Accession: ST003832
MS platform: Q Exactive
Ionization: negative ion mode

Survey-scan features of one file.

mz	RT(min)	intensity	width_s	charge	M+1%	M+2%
380.065	8.91	1.2e5	12	-	-	-
137.025	8.91	1.2e5	22	-	-	-
375.078	8.91	6.9e4	6	-	-	-
317.049	8.91	5.9e4	13	-	-	-
87.045	8.91	5.5e4	6	-	-	-
331.556	8.91	4.8e4	13	-	-	-
264.161	8.91	4.5e4	4	-	-	-
454.102	8.91	4.5e4	3	-	-	-
664.121	8.93	5.6e5	12	1	28	-
401.058	8.93	5.5e5	16	-	-	-
144.969	8.93	4.7e5	6	-	-	-
364.058	8.93	2.5e5	15	-	-	-
76.970	8.93	2.2e5	32	-	-	-
96.978	8.93	1.2e5	15	-	-	-
112.012	8.93	1.0e5	25	-	-	-
235.046	8.93	1.0e5	9	-	-	-
227.202	8.93	9.3e4	18	-	-	-
379.051	8.93	9.0e4	8	-	-	-
229.000	8.93	9.0e4	13	-	-	-
364.070	8.93	7.9e4	15	-	-	-
686.105	8.93	6.1e4	7	-	-	-
244.986	8.93	5.0e4	6	-	-	-
156.031	8.93	4.9e4	7	-	-	-
399.043	8.93	4.7e4	13	-	-	-
299.039	8.93	4.3e4	4	-	-	-
102.020	8.96	3.6e5	35	-	-	-
382.081	8.96	1.9e5	14	1	18	-
381.032	8.96	1.1e5	15	1	35	-
366.058	8.96	1.1e5	15	-	-	-
145.025	8.96	1.1e5	10	-	-	-
222.992	8.96	9.4e4	13	-	-	-
100.988	8.96	7.5e4	6	-	-	-
131.024	8.96	6.3e4	18	-	-	-
487.095	8.96	5.4e4	10	-	-	-
294.994	8.96	5.3e4	4	-	-	-
351.074	8.98	2.1e5	10	-	-	-
145.023	8.98	1.7e5	9	-	-	-
409.080	8.98	1.5e5	10	-	-	-
381.085	8.98	1.1e5	17	-	-	-
384.068	8.98	1.1e5	15	-	-	-
